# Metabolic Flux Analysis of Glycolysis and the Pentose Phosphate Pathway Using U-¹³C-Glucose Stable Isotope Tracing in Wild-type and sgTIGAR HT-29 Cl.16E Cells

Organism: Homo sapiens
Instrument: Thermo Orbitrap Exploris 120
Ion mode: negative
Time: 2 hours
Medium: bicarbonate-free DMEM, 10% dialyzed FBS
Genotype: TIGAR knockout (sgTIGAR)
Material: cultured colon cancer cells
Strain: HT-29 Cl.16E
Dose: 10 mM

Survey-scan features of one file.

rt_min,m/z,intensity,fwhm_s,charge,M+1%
6.43,271.0572,5.0e5,4,1,10
6.43,134.8947,4.0e5,4,-,-
6.43,168.9893,3.0e5,2,-,-
6.44,402.0109,9.5e5,4,1,10
6.44,195.9058,2.5e5,14,-,-
6.45,610.0901,7.1e5,3,1,14
6.45,615.1068,2.9e5,3,1,27
6.45,116.9286,7.4e5,10,-,-
6.45,168.9894,3.2e5,2,-,-
6.46,78.9590,5.5e5,5,-,-
6.47,272.8832,2.3e5,13,-,-
6.48,141.0170,1.8e6,3,-,-
6.48,146.9660,9.7e5,5,-,-
6.49,764.0503,8.8e5,3,1,23
6.49,134.8947,3.9e5,5,-,-
6.50,620.0202,1.1e6,3,1,18
6.50,663.9843,2.0e5,3,1,22
6.50,747.0851,2.1e5,3,1,24
6.51,282.9577,2.0e5,11,-,-
6.53,141.0170,1.9e6,3,-,-
6.53,146.9660,1.1e6,3,-,-
6.53,193.0264,1.1e6,3,-,-
6.53,143.9915,3.3e5,10,-,-
6.53,154.9474,1.8e5,12,-,-
6.54,305.0231,2.1e5,10,-,-
6.55,194.9058,1.5e6,5,-,-
6.55,113.0155,5.0e5,4,-,-
6.56,196.0364,1.3e6,1,1,17
6.56,115.0037,7.6e5,4,-,-
6.56,115.0222,6.0e5,1,-,-
6.56,78.9590,5.8e5,2,-,-
6.56,112.0517,5.5e5,2,-,-
6.56,175.0158,4.3e5,1,-,-
6.57,130.9985,1.9e5,1,-,-
6.57,548.9074,2.8e5,3,-,-
6.58,73.0295,1.2e6,3,-,-
6.58,608.9156,2.9e5,3,1,21
6.58,531.9420,2.7e5,3,1,27
6.58,339.0469,2.2e5,4,-,-
6.58,630.9106,2.0e5,2,-,-
6.58,177.0225,1.9e5,2,-,-
6.58,99.0088,1.8e5,3,-,-
6.58,526.9252,1.0e6,3,-,-
6.58,297.0002,9.9e5,3,1,13
6.59,294.9934,1.2e6,3,1,12
6.59,112.0517,6.7e5,17,-,-
6.59,586.9338,5.2e5,4,1,21
6.59,526.9127,3.9e5,3,1,27
6.59,296.0038,2.9e5,3,-,-
6.59,293.9971,2.9e5,3,-,-
6.59,515.9279,2.5e5,2,2,40
6.59,591.9506,2.0e5,3,1,32
6.59,374.9774,1.8e5,4,-,-
6.59,300.0104,1.8e5,4,-,-
6.59,114.0189,1.4e6,1,-,-
6.59,115.0222,1.2e6,1,-,-
6.59,175.0248,6.1e5,2,-,-
6.59,337.0405,3.0e5,3,-,-
6.59,520.9173,2.3e5,3,-,-
6.60,173.0091,1.3e6,3,-,-
6.60,175.0159,9.2e5,2,-,-
6.60,509.9599,7.5e5,3,1,17
6.60,493.9459,4.9e5,3,2,41
6.60,397.9201,3.3e5,5,-,-
6.60,177.0225,2.9e5,2,-,-
6.60,486.9746,2.6e5,4,-,-
6.60,372.9707,2.2e5,3,-,-
6.60,88.0404,1.9e5,11,-,-
6.60,111.0200,1.2e6,5,1,10
6.60,157.0142,7.8e5,1,1,7
6.60,496.4543,3.0e5,3,2,42
6.60,202.0263,2.1e5,7,-,-
6.60,822.0061,1.7e5,2,2,64
6.61,251.9617,1.2e6,5,2,20
6.61,569.9687,1.0e6,4,-,-
6.61,254.4701,4.9e5,4,-,-
6.61,569.0285,2.8e5,4,2,44
6.61,944.1212,1.7e5,2,-,-
6.61,175.0248,1.3e6,2,1,6
6.61,78.9591,1.3e6,6,-,-
6.61,175.0159,1.1e6,2,-,-
6.61,87.0087,1.1e6,8,-,-
6.61,610.1130,5.2e5,7,-,-
6.61,131.0261,3.0e5,3,-,-
6.61,252.9604,2.9e5,3,-,-
6.62,114.0189,1.9e6,4,-,-
6.62,115.0222,1.4e6,5,-,-
6.62,408.0117,1.0e6,5,1,21
6.62,157.0143,1.0e6,2,1,5
6.62,392.9034,8.5e5,4,1,13
6.62,85.0295,5.2e5,8,-,-
6.62,556.1302,3.7e5,3,-,-
6.62,560.5460,3.4e5,4,-,-
6.62,89.0244,3.1e5,40,-,-
6.62,559.5407,2.0e5,5,2,83
6.62,800.0221,2.0e5,2,2,50
6.62,135.0210,5.0e5,5,-,-
6.62,410.9139,4.8e5,5,-,-
6.62,570.9710,3.3e5,5,-,-
6.62,875.1062,1.9e5,2,2,69
6.62,89.0154,1.9e5,6,-,-
6.62,415.9307,1.9e5,4,-,-
6.62,554.1232,8.9e5,3,1,27
6.62,504.9312,2.6e5,5,1,26
6.63,173.0092,1.5e6,3,-,-
6.63,561.5484,2.2e5,4,2,72
6.63,152.7868,1.8e5,3,-,-
6.63,326.0429,1.7e5,5,-,-
6.63,254.0783,1.3e6,4,1,10
6.63,203.0866,9.3e5,5,-,-
6.63,558.0377,9.0e5,4,2,59
6.63,168.9894,4.2e5,25,-,-
6.63,130.0227,3.8e5,8,-,-
6.63,177.0226,3.7e5,4,-,-
6.63,876.1082,2.7e5,5,-,-
6.63,210.0884,2.7e5,4,-,-
6.63,864.1150,2.7e5,5,2,90
6.63,176.0192,2.1e5,6,-,-
6.63,179.0462,2.1e5,4,-,-
6.63,275.0174,1.8e5,4,-,-
6.64,202.0788,1.8e6,5,1,17
6.64,296.0635,1.2e6,3,2,19
6.64,316.0596,6.9e5,4,2,31
6.64,129.0194,6.4e5,7,-,-
6.64,201.0710,6.2e5,4,-,-
6.64,636.1378,5.1e5,6,-,-
6.64,637.1415,4.9e5,6,-,-
6.64,307.0801,3.6e5,4,-,-
6.64,618.1689,3.4e5,4,1,32
6.64,288.0660,1.8e5,4,-,-
6.64,307.0700,8.3e5,4,-,-
6.64,143.0462,7.3e5,4,-,-
6.64,88.0121,5.4e5,8,-,-
6.64,297.0667,4.5e5,3,1,26
6.64,308.0730,3.5e5,2,-,-
6.64,120.0316,2.5e5,174,-,-
6.64,317.0630,2.4e5,4,-,-
6.64,854.1301,2.3e5,2,-,-
6.64,95.0251,2.3e5,5,-,-
6.64,90.0188,1.8e5,7,-,-
6.64,711.0697,1.7e5,4,-,-
6.64,853.1288,1.7e5,4,-,-
6.65,192.0235,1.8e6,2,-,-
6.65,128.0353,1.1e6,4,1,9
6.65,115.0037,7.8e5,5,-,-
6.65,561.0471,2.4e5,4,-,-
6.65,133.0143,1.8e6,2,-,-
6.65,617.1663,9.2e5,4,-,-
6.65,116.0256,7.5e5,6,-,-
6.65,308.0835,5.8e5,4,-,-
6.65,482.1021,3.3e5,4,-,-
6.65,131.0261,3.0e5,5,-,-
6.65,96.0091,1.8e5,5,-,-
6.66,197.0399,1.6e6,8,-,-
6.66,130.9986,3.9e5,7,-,-
6.66,86.0328,3.9e5,8,-,-
6.66,307.5717,2.1e5,4,-,-
6.66,74.0247,2.1e5,4,-,-
6.66,618.1545,2.1e5,2,1,51
6.66,275.0989,2.0e5,2,-,-
6.66,635.1345,1.8e6,6,-,-
6.66,70.3478,2.9e5,6,-,-
6.66,178.0259,2.1e5,8,-,-
6.67,286.0504,2.0e5,6,-,-
6.67,649.1014,5.2e5,5,-,-
6.67,334.0263,3.5e5,2,1,27
6.67,361.9963,2.1e5,3,-,-
6.68,667.0644,1.3e6,3,1,33
6.68,333.0286,6.7e5,3,2,25
6.68,281.0375,4.2e5,5,-,-
6.68,93.0094,1.9e5,86,-,-
6.68,334.0320,1.9e5,2,-,-
6.69,175.0159,7.8e5,2,-,-
6.69,655.1087,1.7e6,4,1,28
6.69,671.0828,2.8e5,4,1,25
6.69,693.0644,1.8e5,3,-,-
6.70,141.0170,1.2e6,5,-,-
6.70,677.0904,8.2e5,3,1,29
6.70,134.8947,3.1e5,2,-,-
6.70,236.9880,2.5e5,7,-,-
6.70,679.0986,2.5e5,2,1,28
6.70,689.0462,1.8e5,3,-,-
6.71,115.0037,8.1e5,4,-,-
6.71,447.0339,5.7e5,5,1,26
6.71,146.9659,2.7e5,1,-,-
6.71,117.0104,2.1e5,15,-,-
6.71,141.0170,1.5e6,1,-,-
6.71,442.0171,1.4e6,5,1,14
6.71,194.9058,1.2e6,1,-,-
6.71,526.9252,3.4e5,4,-,-
6.72,135.0210,5.2e5,9,-,-
6.73,189.0405,4.2e5,3,1,9
6.73,463.9990,2.4e5,4,-,-
6.74,194.9058,1.6e6,1,-,-
6.74,134.8947,3.3e5,4,-,-
6.76,78.9590,5.4e5,2,-,-
6.77,141.0170,1.8e6,4,-,-
6.77,146.9660,1.0e6,5,-,-
6.78,96.9696,3.1e5,3,-,-
6.79,272.8832,2.6e5,7,-,-
6.80,194.9058,1.7e6,6,-,-
6.80,452.0825,1.5e6,4,1,15
6.80,474.0644,3.8e5,4,1,15
6.80,113.0155,9.0e5,1,-,-
6.80,115.0037,6.7e5,2,-,-
6.80,175.0158,2.4e5,1,-,-
6.81,312.9497,6.3e5,3,1,7
6.81,197.0398,4.2e5,1,-,-
6.82,115.0222,5.2e5,2,-,-
6.82,295.9845,2.9e5,4,-,-
6.82,114.0189,6.4e5,3,-,-
6.83,113.0155,1.4e6,3,-,-
6.83,116.0256,3.3e5,3,-,-
6.83,236.9880,2.5e5,4,-,-
6.83,748.9713,1.8e5,5,-,-
6.83,115.0037,6.9e5,2,-,-
6.83,584.0439,6.2e5,4,-,-
6.83,197.0399,5.6e5,2,-,-
6.83,173.0092,5.4e5,3,-,-
6.83,294.9935,5.3e5,3,1,7
6.83,134.8947,4.7e5,9,-,-
6.83,175.0159,4.5e5,2,-,-
6.83,87.0087,4.3e5,3,-,-
6.83,297.0002,4.2e5,3,1,17
6.83,615.0101,3.4e5,4,2,37
6.83,96.9696,3.1e5,8,-,-
6.83,323.0287,3.0e5,4,-,-
6.83,618.0201,2.2e5,4,-,-
6.84,590.0640,1.4e6,4,1,15
6.84,196.0365,1.2e6,3,-,-
6.84,612.0459,2.8e5,5,1,15
6.84,85.0295,2.6e5,4,-,-
6.84,129.0194,2.5e5,3,-,-
6.84,638.9653,2.0e5,4,1,16
6.84,634.0278,1.9e5,4,-,-
6.84,601.0091,1.7e6,5,1,19
6.84,112.0122,1.3e6,3,-,-
6.84,622.9905,1.1e6,5,1,19
6.84,626.0008,3.2e5,4,-,-
6.84,732.9962,2.7e5,5,-,-
6.84,408.0117,2.0e5,4,-,-
6.84,118.0412,1.8e5,5,-,-
6.85,629.0111,1.4e6,5,-,-
6.85,650.9930,5.3e5,5,-,-
6.85,644.9712,3.4e5,5,1,25
6.85,203.0866,2.7e5,4,-,-
6.85,726.9744,1.8e5,6,-,-
6.85,636.9923,1.8e5,4,-,-
6.85,88.0404,1.8e5,89,-,-
6.85,115.0037,6.3e5,3,-,-
6.85,135.0210,4.5e5,4,-,-
6.86,112.0517,5.3e5,17,-,-
6.87,194.9059,1.7e6,11,-,-
6.87,116.9286,7.6e5,14,-,-
6.87,195.9058,2.7e5,18,-,-
6.89,143.9915,4.0e5,3,-,-
6.90,143.9915,4.7e5,1,-,-
6.90,168.9894,2.8e5,3,-,-
6.92,282.9577,1.9e5,13,-,-
6.92,135.0210,1.8e5,1,-,-
6.93,472.9770,4.3e5,8,1,12
6.94,477.9938,4.1e5,9,1,16
6.95,96.9696,2.6e5,45,-,-
6.95,135.0210,1.8e5,5,-,-
6.96,387.0262,2.2e5,12,1,13
6.96,116.9286,6.2e5,8,-,-
6.98,143.9915,5.8e5,5,1,3
7.04,141.0170,1.7e6,2,-,-
7.05,135.0210,1.8e5,2,1,8
7.06,258.0820,1.0e6,7,1,7
7.06,419.1137,2.7e5,10,-,-
7.06,337.1107,2.4e5,10,-,-
7.06,501.1168,2.3e5,11,-,-
7.06,131.0826,1.6e6,4,1,6
7.06,255.1075,1.3e6,10,1,10
7.06,369.1980,5.9e5,5,1,14
7.06,156.0779,2.0e5,8,-,-
7.06,135.0210,1.8e5,13,-,-
7.06,451.2012,1.8e5,6,-,-
7.07,231.0630,3.2e5,8,-,-
7.08,154.9474,3.1e5,50,-,-
7.08,168.9894,3.5e5,12,-,-
7.09,172.9579,2.2e5,60,-,-
7.12,143.9915,5.0e5,2,-,-
7.14,141.0170,1.9e6,5,-,-
7.15,143.9915,5.8e5,3,-,-
7.15,112.0517,4.8e5,8,-,-
7.18,168.9894,3.4e5,2,-,-
7.19,119.9470,1.8e5,36,-,-
7.22,143.9915,6.7e5,4,-,-
7.23,116.9286,6.3e5,21,-,-
7.23,168.9894,3.5e5,4,-,-
7.27,112.0517,4.3e5,1,-,-
7.28,168.9894,3.7e5,4,-,-
7.28,223.0201,2.8e5,106,-,-
7.29,143.9915,7.3e5,4,-,-
7.29,305.0231,3.2e5,96,1,11
7.31,116.9725,2.6e5,29,-,-
7.31,143.9915,7.1e5,2,-,-
7.31,112.0517,4.9e5,6,-,-
7.34,143.9915,7.1e5,1,1,3
7.36,116.9725,2.7e5,22,-,-
7.40,168.9894,3.6e5,2,1,4
7.41,145.0983,1.3e6,2,-,-
7.41,112.0517,4.8e5,2,-,-
7.43,168.9894,3.5e5,2,-,-
7.44,134.0473,1.9e5,18,-,-
7.45,146.1016,1.9e5,3,-,-
7.46,203.0569,2.3e5,13,-,-
7.47,143.9915,3.7e5,2,-,-
7.47,168.9894,3.5e5,2,-,-
7.48,473.1106,1.8e5,12,-,-
7.49,230.0758,1.0e6,14,-,-
7.49,313.1858,3.7e5,8,1,13
7.50,168.9894,4.0e5,1,-,-
7.50,143.9915,3.7e5,2,-,-
7.51,227.1013,8.8e5,15,-,-
7.51,168.9894,3.5e5,1,-,-
7.52,112.0517,4.8e5,8,-,-
7.56,168.9894,3.6e5,3,-,-
7.57,143.9915,4.2e5,3,-,-
7.57,131.0826,4.4e5,16,-,-
7.59,143.9915,4.4e5,1,-,-
7.60,141.0170,1.8e6,3,-,-
7.61,143.9915,4.7e5,1,-,-
7.62,168.9894,3.9e5,3,1,5
7.64,168.9894,3.7e5,2,-,-
7.65,143.9915,5.2e5,2,-,-
7.67,141.0170,1.9e6,4,-,-
7.68,168.9894,3.9e5,1,-,-
7.69,143.9915,6.0e5,4,-,-
7.72,168.9894,3.6e5,2,-,-
7.74,194.9058,7.2e5,48,-,-
7.75,116.9286,5.7e5,11,-,-
7.77,168.9894,3.7e5,2,-,-
7.77,143.9915,6.1e5,3,-,-
7.78,168.9894,3.8e5,1,-,-
7.79,112.0517,4.6e5,8,-,-
7.80,116.9725,2.5e5,6,-,-
7.81,168.9894,3.6e5,2,-,-
7.81,133.0143,1.9e5,14,-,-
7.81,134.0472,1.8e5,13,-,-
7.82,143.9915,6.6e5,2,1,4
7.83,145.0983,3.8e5,9,-,-
7.84,168.9894,3.8e5,2,1,5
7.84,112.0517,4.4e5,3,-,-
7.86,143.9915,6.6e5,2,-,-
7.86,481.9773,6.9e5,33,-,-
7.87,143.9915,6.6e5,5,-,-
7.88,168.9894,3.9e5,2,-,-
7.89,116.9286,5.9e5,6,-,-
7.90,503.9593,3.1e5,33,-,-
7.91,134.0472,1.8e5,14,-,-
7.91,168.9894,3.8e5,2,-,-
7.92,116.9725,2.6e5,9,-,-
7.92,525.9411,1.9e5,31,-,-
7.94,563.9678,1.9e5,36,-,-
7.94,168.9894,4.2e5,2,-,-
7.96,251.4697,1.8e5,34,-,-
7.98,116.9286,5.9e5,2,-,-
8.01,116.9725,2.6e5,4,-,-
8.04,116.9286,5.7e5,17,-,-
8.04,119.9470,2.6e5,36,-,-
8.06,143.9915,6.9e5,9,-,-
8.07,410.9874,3.2e5,70,-,-
8.11,143.9915,6.7e5,3,-,-
8.11,168.9894,4.2e5,2,-,-
8.15,143.9915,7.0e5,2,-,-
8.19,143.9915,6.9e5,4,-,-
8.20,116.9725,2.7e5,1,-,-
8.21,345.0155,1.9e5,90,-,-
8.24,168.9894,4.2e5,3,-,-
8.24,141.0170,1.9e6,4,-,-
8.26,134.8947,2.2e5,20,-,-
8.27,143.9915,6.7e5,3,-,-
8.27,116.9725,2.6e5,4,-,-
8.30,143.9915,6.6e5,1,-,-
8.33,143.9915,6.3e5,3,-,-
8.33,134.8947,2.0e5,2,-,-
8.33,119.9470,3.3e5,17,-,-
8.36,119.9470,3.3e5,3,-,-
8.36,141.0170,1.9e6,3,-,-
8.36,328.9843,2.7e5,86,-,-
8.37,116.9725,2.6e5,2,-,-
8.37,134.8947,2.1e5,1,-,-
8.38,168.9893,4.6e5,2,-,-
8.38,112.0517,4.5e5,10,-,-
8.40,168.9894,4.6e5,4,-,-
8.40,119.9470,3.2e5,1,-,-
8.40,116.9725,2.4e5,1,-,-
8.42,141.0170,1.8e6,2,-,-
8.43,143.9915,6.6e5,5,-,-
8.44,116.9286,5.3e5,15,-,-
8.46,116.9725,2.3e5,1,-,-
8.47,168.9894,4.7e5,5,-,-
8.47,134.8947,2.1e5,8,-,-
8.48,119.9470,3.6e5,5,-,-
8.48,116.9725,2.3e5,2,-,-
8.48,141.0170,1.8e6,4,-,-
8.49,246.9812,3.5e5,103,-,-
